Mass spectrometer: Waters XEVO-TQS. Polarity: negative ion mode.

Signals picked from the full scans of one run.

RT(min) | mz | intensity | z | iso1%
0.17 | 162.585 | 2.7e6 | - | -
0.17 | 377.066 | 1.6e6 | - | -
0.24 | 211.101 | 1.6e6 | - | -
0.24 | 166.617 | 1.5e6 | - | -
0.27 | 169.946 | 3.6e6 | - | -
0.27 | 199.324 | 3.2e6 | - | -
0.27 | 160.985 | 2.8e6 | - | -
0.27 | 78.994 | 2.6e6 | - | -
0.27 | 162.329 | 2.5e6 | - | -
0.27 | 283.107 | 1.9e6 | - | -
0.31 | 164.441 | 4.2e6 | - | -
0.31 | 164.825 | 3.6e6 | - | -
0.31 | 162.393 | 3.5e6 | - | -
0.31 | 164.313 | 2.2e6 | - | -
0.34 | 162.265 | 2.7e6 | - | -
0.34 | 208.605 | 2.4e6 | - | -
0.34 | 282.659 | 2.0e6 | - | -
0.34 | 208.797 | 1.7e6 | - | -
0.37 | 167.193 | 1.6e6 | - | -
0.41 | 62.097 | 1.5e6 | - | -
0.44 | 162.841 | 4.1e6 | - | -
0.44 | 78.674 | 3.5e6 | - | -
0.44 | 78.546 | 3.1e6 | - | -
0.44 | 168.986 | 2.6e6 | - | -
0.44 | 376.682 | 1.9e6 | - | -
0.44 | 174.554 | 1.7e6 | - | -
0.44 | 257.441 | 1.6e6 | - | -
0.48 | 210.781 | 2.4e6 | - | -
0.48 | 257.761 | 2.1e6 | - | -
0.48 | 217.373 | 1.5e6 | - | -
0.51 | 255.008 | 1.7e6 | - | -
0.51 | 198.108 | 1.6e6 | - | -
0.54 | 217.885 | 1.8e6 | - | -
0.58 | 197.212 | 4.2e6 | - | -
0.58 | 199.580 | 2.5e6 | - | -
0.61 | 135.063 | 3.0e6 | - | -
0.61 | 134.295 | 3.0e6 | - | -
0.61 | 132.887 | 2.7e6 | - | -
0.61 | 172.378 | 1.9e6 | - | -
0.61 | 163.097 | 1.7e6 | - | -
0.65 | 201.756 | 2.1e6 | - | -
0.68 | 171.034 | 2.1e6 | - | -
0.68 | 164.569 | 1.9e6 | - | -
0.71 | 208.541 | 2.0e6 | - | -
0.71 | 176.794 | 1.8e6 | - | -
0.75 | 283.427 | 1.7e6 | - | -
0.75 | 208.989 | 1.5e6 | - | -
0.82 | 255.968 | 2.0e6 | - | -
0.82 | 232.863 | 1.9e6 | - | -
0.82 | 170.202 | 1.5e6 | - | -
0.85 | 160.409 | 2.1e6 | - | -
0.85 | 61.777 | 1.5e6 | - | -
0.88 | 197.916 | 4.4e6 | - | -
0.88 | 94.804 | 1.7e6 | - | -
0.88 | 201.884 | 1.6e6 | - | -
0.92 | 196.060 | 1.9e6 | - | -
0.92 | 135.191 | 1.8e6 | - | -
0.95 | 169.498 | 2.7e6 | - | -
0.99 | 201.500 | 1.6e6 | - | -
1.02 | 171.674 | 1.7e6 | - | -
1.05 | 194.844 | 1.5e6 | - | -
1.09 | 132.759 | 1.8e6 | - | -
1.12 | 162.585 | 3.1e6 | - | -
1.12 | 162.777 | 2.6e6 | - | -
1.16 | 157.145 | 1.6e6 | - | -
1.19 | 78.482 | 3.5e6 | - | -
1.19 | 134.295 | 2.9e6 | - | -
1.19 | 78.674 | 2.1e6 | - | -
1.19 | 201.948 | 1.7e6 | - | -
1.19 | 135.127 | 1.7e6 | - | -
1.22 | 197.660 | 4.4e6 | - | -
1.22 | 197.980 | 2.9e6 | - | -
1.22 | 78.418 | 2.5e6 | - | -
1.22 | 168.537 | 2.3e6 | - | -
1.22 | 160.665 | 1.9e6 | - | -
1.22 | 169.178 | 1.8e6 | - | -
1.26 | 78.802 | 4.2e6 | - | -
1.26 | 78.738 | 3.4e6 | - | -
1.26 | 199.196 | 2.9e6 | - | -
1.26 | 96.788 | 2.8e6 | - | -
1.26 | 78.994 | 2.7e6 | - | -
1.26 | 79.058 | 2.6e6 | - | -
1.26 | 169.882 | 2.5e6 | - | -
1.26 | 78.546 | 2.3e6 | - | -
1.26 | 96.532 | 2.0e6 | - | -
1.26 | 194.780 | 1.7e6 | - | -
1.29 | 96.660 | 2.3e6 | - | -
1.29 | 96.404 | 1.9e6 | - | -
1.29 | 170.266 | 1.8e6 | - | -
1.29 | 146.264 | 1.7e6 | - | -
1.29 | 154.968 | 1.6e6 | - | -
1.33 | 140.823 | 1.5e7 | - | -
1.33 | 140.951 | 1.5e7 | - | -
1.33 | 141.015 | 1.3e7 | - | -
1.33 | 140.759 | 1.3e7 | - | -
1.33 | 140.695 | 1.2e7 | - | -
1.33 | 140.887 | 1.1e7 | - | -
1.33 | 141.079 | 1.0e7 | - | -
1.33 | 140.631 | 9.9e6 | - | -
1.33 | 141.143 | 9.9e6 | - | -
